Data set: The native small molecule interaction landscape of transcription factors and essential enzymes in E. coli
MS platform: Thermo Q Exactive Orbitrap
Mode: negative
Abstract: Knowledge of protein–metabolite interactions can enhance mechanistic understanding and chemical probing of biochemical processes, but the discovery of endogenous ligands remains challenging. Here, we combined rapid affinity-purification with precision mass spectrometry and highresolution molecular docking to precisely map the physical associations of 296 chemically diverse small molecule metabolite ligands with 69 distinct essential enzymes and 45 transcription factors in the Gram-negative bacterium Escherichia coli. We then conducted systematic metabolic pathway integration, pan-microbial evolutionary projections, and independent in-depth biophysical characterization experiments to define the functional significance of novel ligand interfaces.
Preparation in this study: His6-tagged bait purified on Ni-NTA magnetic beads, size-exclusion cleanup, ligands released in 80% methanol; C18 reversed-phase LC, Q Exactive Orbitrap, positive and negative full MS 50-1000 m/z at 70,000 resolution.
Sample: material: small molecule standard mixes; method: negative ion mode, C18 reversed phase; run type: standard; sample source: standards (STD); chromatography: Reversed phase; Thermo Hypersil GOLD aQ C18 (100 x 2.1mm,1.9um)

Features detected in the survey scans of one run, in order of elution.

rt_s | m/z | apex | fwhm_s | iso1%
146 | 408.993 | 3.3e4 | 9 | -
146 | 466.946 | 3.1e4 | 10 | -
146 | 446.953 | 2.5e4 | 9 | -
146 | 361.129 | 2.4e4 | 8 | -
146 | 512.900 | 2.3e4 | 10 | -
146 | 535.128 | 2.3e4 | 4 | -
146 | 209.062 | 2.3e4 | 7 | -
146 | 399.093 | 2.1e4 | 5 | -
146 | 261.044 | 2.1e4 | 6 | -
146 | 283.013 | 2.0e4 | 12 | -
146 | 545.029 | 2.0e4 | 5 | -
146 | 401.849 | 2.0e4 | 8 | -
146 | 612.883 | 1.6e4 | 7 | -
146 | 183.065 | 1.6e4 | 47 | -
146 | 299.007 | 1.6e4 | 7 | -
146 | 397.936 | 1.6e4 | 4 | -
146 | 236.000 | 1.6e4 | 5 | -
146 | 501.039 | 1.5e4 | 4 | -
146 | 524.917 | 1.5e4 | 5 | -
146 | 565.139 | 1.4e4 | 4 | -
146 | 438.951 | 1.1e4 | 8 | -
146 | 435.052 | 1.1e4 | 4 | -
147 | 389.055 | 1.3e5 | 8 | 18
147 | 445.081 | 1.3e5 | 8 | 22
147 | 343.050 | 1.2e5 | 9 | 17
147 | 399.076 | 8.6e4 | 9 | 21
147 | 473.007 | 7.9e4 | 9 | 18
147 | 519.014 | 3.5e4 | 8 | -
147 | 405.042 | 2.4e4 | 5 | -
147 | 575.039 | 2.4e4 | 8 | -
147 | 602.964 | 2.3e4 | 8 | -
147 | 445.013 | 2.1e4 | 9 | -
147 | 429.104 | 2.1e4 | 6 | -
147 | 481.081 | 1.7e4 | 6 | -
147 | 454.930 | 1.6e4 | 8 | -
147 | 380.945 | 1.5e4 | 21 | -
147 | 353.088 | 1.4e4 | 4 | -
147 | 412.971 | 1.3e4 | 11 | -
147 | 324.972 | 1.3e4 | 8 | -
147 | 263.097 | 1.2e4 | 50 | -
148 | 309.077 | 1.0e5 | 20 | 24
148 | 346.072 | 2.2e4 | 6 | -
148 | 373.078 | 2.0e4 | 8 | -
148 | 374.221 | 1.4e4 | 4 | -
149 | 681.875 | 3.5e4 | 4 | -
149 | 155.107 | 1.9e4 | 19 | -
149 | 458.975 | 1.4e4 | 13 | -
149 | 239.092 | 1.3e4 | 10 | -
150 | 645.770 | 9.6e4 | 6 | -
150 | 655.859 | 5.6e4 | 5 | -
150 | 272.991 | 5.1e4 | 9 | -
150 | 545.840 | 4.7e4 | 6 | -
150 | 241.061 | 4.7e4 | 9 | -
150 | 487.817 | 4.2e4 | 6 | -
150 | 691.775 | 3.8e4 | 9 | -
150 | 446.167 | 3.6e4 | 5 | -
150 | 711.886 | 3.4e4 | 5 | -
150 | 474.919 | 3.2e4 | 8 | -
150 | 360.932 | 2.9e4 | 6 | -
150 | 505.783 | 2.6e4 | 6 | -
150 | 402.949 | 2.6e4 | 9 | -
150 | 617.775 | 2.6e4 | 8 | -
150 | 665.879 | 2.6e4 | 4 | -
150 | 341.088 | 2.4e4 | 28 | -
150 | 359.029 | 2.3e4 | 13 | -
150 | 453.842 | 2.3e4 | 13 | -
150 | 609.854 | 2.2e4 | 5 | -
150 | 335.045 | 2.2e4 | 4 | -
150 | 775.727 | 2.2e4 | 8 | -
150 | 551.789 | 2.2e4 | 8 | -
150 | 568.962 | 1.9e4 | 9 | -
150 | 230.974 | 1.6e4 | 4 | -
152 | 342.966 | 1.3e5 | 11 | 10
152 | 318.980 | 1.1e5 | 9 | -
152 | 382.978 | 1.0e5 | 9 | 20
152 | 258.969 | 9.2e4 | 9 | -
152 | 375.006 | 8.0e4 | 11 | -
152 | 314.995 | 7.7e4 | 10 | -
152 | 398.991 | 7.6e4 | 12 | -
152 | 492.997 | 7.6e4 | 5 | -
152 | 528.913 | 7.2e4 | 9 | -
152 | 549.024 | 6.7e4 | 5 | -
152 | 475.092 | 6.7e4 | 6 | -
152 | 199.097 | 5.9e4 | 23 | -
152 | 500.919 | 5.9e4 | 9 | -
152 | 532.890 | 5.8e4 | 9 | -
152 | 354.983 | 5.8e4 | 10 | -
152 | 194.997 | 5.6e4 | 11 | -
152 | 250.987 | 5.1e4 | 16 | -
152 | 283.050 | 4.8e4 | 11 | -
152 | 521.029 | 4.3e4 | 5 | -
152 | 432.960 | 4.2e4 | 9 | -
152 | 465.002 | 4.1e4 | 5 | -
152 | 303.003 | 4.1e4 | 10 | -
152 | 225.025 | 3.9e4 | 10 | -
152 | 391.071 | 3.7e4 | 5 | -
152 | 388.926 | 3.7e4 | 8 | -
152 | 448.938 | 3.7e4 | 9 | -
152 | 227.023 | 3.3e4 | 10 | -
152 | 329.017 | 3.3e4 | 12 | -
152 | 502.914 | 3.2e4 | 10 | -
152 | 260.966 | 3.1e4 | 8 | -
152 | 281.051 | 2.9e4 | 12 | -
152 | 332.996 | 2.9e4 | 11 | -
152 | 512.935 | 2.9e4 | 10 | -
152 | 356.980 | 2.8e4 | 11 | -
152 | 411.009 | 2.8e4 | 12 | -
152 | 207.027 | 2.8e4 | 9 | -
152 | 578.895 | 2.6e4 | 9 | -
152 | 405.086 | 2.5e4 | 5 | -
152 | 403.088 | 2.5e4 | 5 | -
152 | 472.923 | 2.4e4 | 10 | -
152 | 444.953 | 2.3e4 | 6 | -
152 | 314.971 | 2.2e4 | 10 | -
152 | 287.000 | 2.1e4 | 11 | -
152 | 504.895 | 2.1e4 | 8 | -
152 | 213.007 | 2.1e4 | 11 | -
152 | 257.103 | 2.0e4 | 66 | -
152 | 504.964 | 2.0e4 | 9 | -
152 | 347.062 | 2.0e4 | 4 | -
152 | 374.954 | 1.8e4 | 10 | -
152 | 516.912 | 1.8e4 | 6 | -
152 | 501.833 | 1.7e4 | 6 | -
152 | 486.937 | 1.7e4 | 5 | -
152 | 540.967 | 1.7e4 | 10 | -
152 | 404.965 | 1.4e4 | 9 | -
152 | 272.975 | 1.4e4 | 6 | -
152 | 305.000 | 1.4e4 | 4 | -
152 | 416.958 | 1.4e4 | 4 | -
152 | 164.006 | 1.4e4 | 40 | -
152 | 225.007 | 1.3e4 | 8 | -
152 | 339.039 | 1.3e4 | 8 | -
152 | 491.985 | 1.2e4 | 8 | -
153 | 439.004 | 4.7e4 | 12 | 31
153 | 347.011 | 3.2e4 | 13 | -
153 | 584.939 | 3.1e4 | 12 | -
153 | 263.054 | 2.9e4 | 11 | -
153 | 484.941 | 2.7e4 | 10 | -
153 | 588.916 | 2.4e4 | 13 | -
153 | 556.944 | 2.2e4 | 13 | -
153 | 400.988 | 1.9e4 | 9 | -
153 | 413.006 | 1.9e4 | 8 | -
153 | 389.022 | 1.8e4 | 11 | -
153 | 219.066 | 1.8e4 | 38 | -
153 | 365.017 | 1.7e4 | 4 | -
153 | 530.945 | 1.6e4 | 9 | -
153 | 393.011 | 1.5e4 | 5 | -
153 | 385.012 | 1.5e4 | 5 | -
153 | 402.932 | 1.3e4 | 8 | -
154 | 229.050 | 1.3e5 | 19 | 15
154 | 291.087 | 1.1e5 | 26 | -
154 | 327.098 | 7.8e4 | 8 | -
154 | 309.098 | 2.8e4 | 12 | -
154 | 263.092 | 2.5e4 | 9 | -
154 | 345.047 | 2.3e4 | 21 | -
154 | 488.986 | 1.9e4 | 14 | -
154 | 333.029 | 1.7e4 | 12 | -
154 | 352.950 | 1.3e4 | 4 | -
154 | 213.752 | 1.0e4 | 4 | -
155 | 163.003 | 1.3e5 | 50 | -
155 | 407.029 | 7.0e4 | 13 | -
155 | 490.982 | 5.9e4 | 13 | -
155 | 217.108 | 1.9e4 | 55 | -
155 | 475.005 | 1.5e4 | 6 | -
155 | 329.055 | 1.0e4 | 11 | -
156 | 284.115 | 8.7e4 | 4 | -
156 | 211.060 | 5.8e4 | 14 | -
156 | 244.074 | 3.0e4 | 10 | -
156 | 296.064 | 2.2e4 | 64 | -
156 | 368.878 | 1.4e4 | 14 | -
156 | 201.055 | 1.3e4 | 4 | -
157 | 506.821 | 4.5e4 | 34 | -
157 | 404.861 | 3.8e4 | 42 | -
157 | 536.917 | 3.0e4 | 6 | -
157 | 227.034 | 2.8e4 | 16 | -
157 | 387.040 | 2.7e4 | 13 | -
157 | 538.794 | 2.7e4 | 30 | -
157 | 242.058 | 2.1e4 | 11 | -
157 | 540.829 | 1.2e4 | 14 | -
157 | 504.808 | 1.1e4 | 5 | -
158 | 410.854 | 1.2e5 | 86 | -
158 | 405.036 | 6.7e4 | 4 | -
158 | 364.900 | 6.3e4 | 41 | -
158 | 412.849 | 5.1e4 | 40 | -
158 | 240.891 | 2.5e4 | 41 | -
158 | 335.077 | 1.5e4 | 30 | -
158 | 244.964 | 1.4e4 | 32 | -
158 | 206.949 | 1.3e4 | 4 | -
158 | 574.778 | 1.2e4 | 9 | -
158 | 204.942 | 1.1e4 | 14 | -
159 | 295.061 | 1.1e5 | 87 | -
159 | 215.092 | 9.4e4 | 18 | -
159 | 277.093 | 7.4e4 | 3 | -
159 | 234.944 | 6.0e4 | 32 | -
159 | 442.825 | 4.8e4 | 34 | -
159 | 199.076 | 4.2e4 | 25 | -
159 | 490.828 | 3.6e4 | 42 | -
159 | 606.771 | 3.3e4 | 35 | -
159 | 252.916 | 3.1e4 | 95 | -
159 | 410.869 | 2.6e4 | 41 | -
